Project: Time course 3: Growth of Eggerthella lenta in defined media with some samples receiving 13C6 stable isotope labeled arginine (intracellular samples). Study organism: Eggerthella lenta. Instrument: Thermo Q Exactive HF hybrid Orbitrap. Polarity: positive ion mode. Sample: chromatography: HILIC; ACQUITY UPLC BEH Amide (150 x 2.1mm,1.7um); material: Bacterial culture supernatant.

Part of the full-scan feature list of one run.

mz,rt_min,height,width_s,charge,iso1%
78.0422,8.19,6.4e4,9,-,-
200.0914,8.19,6.0e4,4,-,-
411.0939,8.20,5.3e5,4,-,-
293.0434,8.20,2.1e5,8,-,-
433.0754,8.20,1.8e5,6,-,-
224.0594,8.20,1.1e5,7,-,-
97.0762,8.20,1.0e5,4,-,-
239.1242,8.20,8.4e4,2,-,-
296.1452,8.20,8.2e4,6,-,-
455.0565,8.20,4.1e4,8,-,-
333.1483,8.21,3.7e5,4,1,17
265.0313,8.21,1.8e5,3,-,-
326.0177,8.21,6.2e4,4,-,-
204.9909,8.22,1.3e5,8,-,-
436.0838,8.22,1.2e5,6,-,-
416.0975,8.22,8.1e4,6,-,-
228.1052,8.22,7.8e4,59,-,-
222.0741,8.22,6.1e4,4,-,-
585.0795,8.22,5.7e4,6,-,-
413.1035,8.22,4.7e4,6,-,-
199.1813,8.23,1.7e5,62,-,-
170.0273,8.23,8.8e4,59,-,-
214.1303,8.23,6.6e4,5,-,-
182.0815,8.24,4.5e5,7,1,12
315.0252,8.24,1.3e5,9,-,-
229.1296,8.24,6.8e4,4,-,-
213.2072,8.24,6.2e4,3,-,-
169.0585,8.25,3.5e5,3,-,-
147.0766,8.25,2.8e5,3,-,-
214.0671,8.25,2.5e5,23,-,-
146.0813,8.25,1.4e5,21,-,-
116.0751,8.25,1.1e5,3,-,-
215.1044,8.25,1.0e5,7,-,-
214.0508,8.25,1.0e5,5,-,-
214.1226,8.25,9.7e4,16,-,-
214.0601,8.25,9.2e4,8,-,-
192.1019,8.25,8.4e4,16,-,-
456.0657,8.25,8.3e4,8,-,-
116.0657,8.25,7.7e4,8,-,-
305.0701,8.25,7.2e4,9,-,-
185.0328,8.25,6.9e4,2,-,-
150.1126,8.25,5.0e4,18,-,-
134.1062,8.25,4.6e4,21,-,-
304.9576,8.25,4.2e4,7,-,-
214.1089,8.25,3.4e5,15,-,-
184.0721,8.25,1.1e5,3,-,-
93.0739,8.25,1.0e5,9,-,-
125.1075,8.25,9.5e4,59,-,-
280.2024,8.25,7.6e4,4,-,-
233.1214,8.25,7.6e4,10,-,-
174.1279,8.25,6.9e4,59,-,-
180.0033,8.25,5.7e4,14,-,-
151.0716,8.25,5.1e4,2,-,-
209.0923,8.25,4.9e4,4,-,-
151.0867,8.25,4.8e4,7,-,-
120.0808,8.26,6.8e5,19,-,-
115.0867,8.26,6.6e5,25,-,-
134.0813,8.26,8.4e4,4,-,-
116.0659,8.26,8.3e4,7,-,-
231.1030,8.26,5.5e4,10,-,-
128.1184,8.26,4.7e4,13,-,-
116.1070,8.26,4.3e4,9,-,-
113.1074,8.26,4.3e4,30,-,-
88.0758,8.28,2.1e5,36,-,-
161.0923,8.28,1.6e5,3,-,-
232.1405,8.28,1.2e5,4,-,-
197.1680,8.28,8.7e4,22,-,-
122.0813,8.29,2.1e5,14,-,-
241.1295,8.29,2.0e5,3,-,-
157.1701,8.29,1.5e5,4,-,-
234.1040,8.29,6.8e4,8,-,-
60.0639,8.29,4.9e4,20,-,-
198.1737,8.29,4.4e4,3,-,-
77.0390,8.30,6.9e5,12,-,-
117.1023,8.30,1.3e5,60,-,-
196.1557,8.30,9.7e4,12,-,-
252.0455,8.30,8.7e4,17,-,-
231.1303,8.30,5.9e4,4,-,-
165.0637,8.30,4.3e4,14,-,-
76.0394,8.31,3.5e5,2,-,-
196.1498,8.31,4.1e4,4,-,-
158.0238,8.32,1.4e5,4,-,-
218.1267,8.32,1.2e5,3,-,-
219.9910,8.32,9.3e4,9,-,-
196.1217,8.32,4.2e4,5,-,-
70.0653,8.33,6.7e5,4,-,-
214.1053,8.33,5.4e5,61,-,-
158.0814,8.33,5.4e5,3,1,9
214.0706,8.33,4.3e5,5,-,-
114.0915,8.33,3.5e5,65,-,-
197.0898,8.33,2.3e5,3,-,-
192.1383,8.33,1.9e5,64,-,-
214.9720,8.33,1.7e5,10,-,-
200.1031,8.33,1.3e5,4,-,-
112.0870,8.33,1.0e5,6,-,-
213.0640,8.33,9.9e4,2,-,-
239.1111,8.33,9.3e4,2,-,-
196.1836,8.33,8.9e4,19,-,-
139.0868,8.33,7.8e4,3,-,-
130.1592,8.33,6.6e4,31,-,-
